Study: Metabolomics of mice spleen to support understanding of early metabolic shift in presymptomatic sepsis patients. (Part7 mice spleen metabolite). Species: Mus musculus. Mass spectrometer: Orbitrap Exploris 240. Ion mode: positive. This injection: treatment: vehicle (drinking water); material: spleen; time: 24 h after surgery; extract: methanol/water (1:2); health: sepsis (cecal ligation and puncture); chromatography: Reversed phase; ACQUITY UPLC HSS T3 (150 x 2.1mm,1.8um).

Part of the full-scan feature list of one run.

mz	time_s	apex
89.964	225	7.1e5
186.058	225	2.4e5
246.145	227	2.4e6
73.969	228	2.8e5
116.107	228	2.4e5
232.027	230	5.1e5
69.070	230	3.6e5
73.969	230	3.0e5
231.097	231	2.5e5
116.107	231	9.2e5
114.055	232	2.6e5
89.964	233	6.2e5
218.139	234	3.8e5
117.959	237	1.5e6
89.964	237	7.1e5
375.235	240	2.8e5
296.124	240	2.5e5
141.158	241	1.1e6
95.153	241	4.5e5
73.969	241	3.1e5
118.086	242	1.4e6
242.089	242	3.7e5
143.118	242	2.4e5
191.103	242	2.3e6
95.153	242	6.9e5
104.071	242	3.8e5
80.049	245	5.5e5
273.101	245	3.1e5
260.172	245	1.6e6
86.096	247	7.7e5
150.055	247	6.3e5
168.066	247	6.1e5
69.045	247	4.3e5
80.049	248	6.5e5
219.098	249	4.9e5
73.969	250	3.3e5
161.092	250	3.3e5
232.027	251	1.6e6
448.210	251	1.2e6
317.116	251	1.0e6
447.202	251	8.7e5
345.224	251	8.1e5
363.121	251	5.8e5
763.311	251	4.8e5
502.130	251	4.1e5
475.169	251	3.2e5
474.666	251	3.1e5
633.224	251	2.8e5
578.297	252	6.0e5
894.406	252	3.8e5
154.084	252	2.6e5
362.113	252	2.5e5
221.095	253	7.3e5
74.096	253	3.0e5
347.204	253	2.9e5
264.138	253	2.6e5
222.112	254	1.9e6
237.090	254	6.8e5
423.233	254	3.6e5
388.230	254	2.5e5
143.082	254	1.1e6
90.055	255	3.9e5
268.140	256	7.8e5
74.096	256	3.3e5
411.899	256	1.1e6
138.043	256	9.2e5
617.344	256	6.1e5
355.172	256	2.7e5
295.066	257	2.1e6
295.187	257	1.5e6
90.055	257	8.8e5
175.002	257	5.2e5
132.066	257	4.4e5
236.971	257	3.8e5
589.367	257	3.8e5
208.640	257	3.4e5
357.893	257	3.2e5
80.049	258	2.6e6
215.103	258	6.8e5
254.111	258	2.8e5
161.092	258	2.3e5
219.098	258	9.9e5
400.579	258	6.2e5
89.964	258	4.1e5
409.677	259	4.6e5
335.006	259	3.2e5
259.171	259	3.0e5
441.626	259	2.9e5
193.064	260	3.7e5
395.907	260	3.7e5
463.233	260	3.0e5
181.026	260	3.7e5
631.410	260	2.8e5
417.209	261	6.5e5
345.250	261	6.4e5
319.140	261	5.3e5
167.091	261	5.1e5
189.073	261	4.1e5
310.151	261	4.1e5
146.118	262	4.1e5
397.256	263	9.5e5
199.132	263	5.9e5
190.618	263	5.1e5
152.107	263	4.9e5
364.136	263	4.0e5
89.964	263	3.8e5
251.167	263	2.7e5
629.998	263	2.6e5
468.609	263	2.4e5
315.190	263	2.4e5
139.050	263	2.3e5
206.048	263	2.3e5
453.173	263	2.3e6
288.167	263	8.7e5
250.080	263	8.3e5
477.170	263	7.6e5
317.218	263	5.7e5
226.082	263	4.9e5
246.145	264	1.1e6
403.230	264	6.3e5
274.187	264	5.3e5
491.192	264	5.0e5
247.075	264	4.4e5
445.720	264	4.3e5
201.123	264	4.0e5
444.209	264	2.8e5
229.118	264	2.6e5
113.048	264	2.5e5
347.229	265	1.0e6
269.113	265	9.3e5
123.044	265	8.9e5
147.044	265	7.8e5
282.006	265	5.4e5
119.049	265	4.4e5
329.722	265	3.8e5
204.063	265	2.8e5
286.083	265	2.7e5
217.118	265	2.2e6
80.049	265	1.8e6
584.294	265	1.1e6
272.124	265	1.1e6
271.140	265	7.4e5
252.150	265	6.4e5
331.234	265	4.8e5
223.075	265	3.4e5
507.991	265	3.0e5
620.381	265	2.7e5
160.043	265	2.4e5
187.108	266	2.0e6
383.204	266	1.7e6
134.081	266	8.1e5
315.194	266	8.0e5
641.720	266	4.5e5
144.066	266	4.3e5
361.245	266	3.2e5
769.863	266	3.0e5
656.225	266	2.8e5
656.392	266	2.7e5
602.844	266	2.6e5
642.054	266	2.5e5
641.553	266	2.4e5
590.370	267	7.6e5
491.905	267	6.0e5
227.102	267	4.4e5
279.677	267	3.6e5
394.250	267	3.3e5
770.064	267	3.1e5
786.988	267	2.7e5
159.076	267	2.6e5
629.792	267	2.4e5
104.053	267	1.8e6
219.098	267	1.3e6
117.959	267	1.3e6
258.181	267	1.2e6
158.154	267	1.1e6
233.113	267	1.1e6
310.522	267	5.7e5
412.923	267	2.6e5
328.169	268	2.6e6
345.225	268	1.9e6
276.119	268	7.0e5
331.209	268	4.8e5
614.395	268	3.2e5
430.241	268	2.9e5
204.087	269	1.7e6
236.113	269	1.1e6
186.076	269	6.3e5
258.108	269	6.0e5
222.656	269	4.3e5
126.066	269	4.2e5
258.095	269	3.8e5
404.250	269	8.4e5
389.240	269	5.2e5
260.197	270	9.2e5
186.124	270	4.5e5
356.193	270	4.2e5
152.057	270	3.6e5
307.083	271	2.5e6
213.123	271	2.0e6
613.160	271	1.2e6
274.187	271	7.7e5
331.234	271	7.6e5
354.214	271	4.1e5
445.255	271	3.3e5
430.259	271	2.9e5
249.108	271	1.7e6
478.604	271	1.1e6
289.151	271	5.8e5
213.134	272	8.2e5
261.144	272	6.3e5
458.236	273	1.7e6
375.224	273	6.3e5
659.923	273	2.6e5
707.999	273	2.3e5
288.155	273	1.1e6
319.161	273	4.3e5
480.285	273	4.1e5
659.839	273	3.5e5
154.025	273	3.5e5
468.600	274	2.2e6
208.653	274	1.2e6
290.171	274	6.6e5
416.298	274	6.2e5
244.129	274	5.7e5
245.113	274	5.5e5
200.139	274	5.1e5
252.965	274	3.6e5
675.217	274	2.9e5
675.618	274	2.7e5
702.398	275	3.4e5
684.711	275	2.4e5
310.140	275	2.1e6
229.118	275	1.5e6
297.108	275	1.4e6
290.135	275	1.2e6
346.172	275	1.2e6
143.082	275	9.4e5
272.124	275	7.4e5
407.686	275	7.4e5
347.229	275	5.1e5
282.143	275	4.0e5
307.169	275	3.8e5
115.087	275	3.5e5
277.182	275	3.3e5
364.066	275	3.2e5
147.076	275	2.7e5
508.298	275	2.7e5
283.129	276	2.1e6
197.090	276	1.1e6
249.108	276	7.5e5
374.240	276	6.4e5
461.272	276	6.0e5
284.122	276	4.3e5
86.096	277	1.3e6
388.256	277	1.0e6
511.128	277	8.7e5
340.198	277	8.3e5
468.220	277	4.0e5
540.986	277	4.0e5
255.132	277	4.0e5
215.139	277	3.9e5
345.002	277	3.2e5
666.440	277	2.9e5
649.598	277	2.9e5
649.800	277	2.6e5
112.051	277	1.8e6
277.103	277	1.6e6
338.075	277	1.5e6
150.058	277	1.0e6
258.108	277	6.4e5
259.093	277	5.9e5
219.098	277	5.6e5
126.066	277	5.3e5
130.050	277	3.9e5
243.077	277	3.2e5
331.198	277	2.9e5
402.246	277	2.8e5
120.066	277	2.5e5
201.087	277	2.4e5
90.055	278	9.8e5
222.656	278	8.4e5
331.234	278	8.1e5
379.711	278	2.7e5
221.648	279	2.5e6
332.076	279	1.2e6
286.187	279	4.5e5
564.665	279	2.5e5
278.117	279	2.3e6
296.172	279	6.3e5
261.090	279	4.2e5
629.995	279	3.4e5
630.196	279	2.9e5
506.955	280	1.1e6
373.256	280	9.6e5
248.653	280	4.7e5
375.235	280	3.9e5
261.109	280	2.8e5
244.171	280	2.5e5
317.218	280	2.4e5
667.208	280	2.4e5
618.208	280	2.3e5
235.129	281	1.6e6
624.394	281	1.3e6
339.660	281	5.6e5
512.274	281	2.5e6
327.682	281	8.3e5
767.908	281	6.4e5
332.193	281	3.9e5
204.087	281	3.8e5
239.147	281	3.3e5
335.177	282	1.6e6
265.085	282	1.0e6
222.656	282	9.0e5
406.220	282	6.9e5
303.166	282	6.6e5
203.613	282	3.8e5
344.062	283	4.8e5
795.447	283	1.9e6
559.320	283	7.3e5
359.240	283	6.3e5
568.976	283	6.2e5
398.478	283	5.4e5
124.052	283	4.9e5
398.227	283	4.3e5
706.466	283	4.3e5
548.607	283	4.0e5
706.365	283	3.3e5
203.103	283	2.9e5
114.055	283	2.8e5
642.425	283	2.3e5
245.113	284	9.0e5
695.824	284	8.7e5
695.624	284	8.1e5
579.854	284	7.2e5
580.021	284	6.9e5
696.024	284	6.9e5
645.754	284	6.6e5
642.242	284	4.9e5
642.151	284	4.8e5
719.070	284	4.3e5
695.423	284	4.3e5
869.528	284	4.3e5
706.265	284	4.1e5
653.883	284	4.0e5
90.055	284	4.0e5
579.687	284	3.9e5
272.160	284	3.9e5
706.165	284	3.7e5
869.278	284	3.5e5
725.972	284	2.9e5
185.165	284	2.9e5
719.170	284	2.8e5
643.521	284	2.7e5
580.355	284	2.7e5
869.026	284	2.4e5
251.106	285	2.0e6
86.096	285	1.6e6
343.209	285	7.5e5
726.348	285	6.5e5
645.643	285	6.1e5
726.097	285	6.1e5
263.124	285	6.1e5
726.222	285	5.5e5
645.532	285	4.6e5
653.701	285	4.4e5
255.132	285	4.2e5
416.262	285	4.2e5
311.623	285	3.8e5
652.783	285	3.8e5
652.583	285	3.8e5
653.793	285	3.7e5
396.222	285	3.3e5
659.761	285	3.1e5
718.971	285	3.1e5
622.240	285	2.7e5
829.968	285	2.7e5
394.106	285	2.5e5
642.333	285	2.8e5
424.217	286	4.5e5
516.946	286	3.5e5
218.139	287	2.5e6
487.251	287	1.1e6
219.712	287	1.0e6
208.653	287	3.7e5
348.070	287	2.9e5
303.145	287	1.8e6
286.187	287	8.0e5
253.068	287	6.1e5
166.072	287	3.5e5
473.272	288	7.3e5
238.124	288	7.0e5
323.064	288	3.5e5
475.241	288	3.5e5
127.050	288	3.4e5
225.087	288	2.6e5
488.265	289	2.5e6
398.204	289	2.0e6
242.114	289	1.9e6
544.315	289	1.7e6
363.212	289	5.9e5
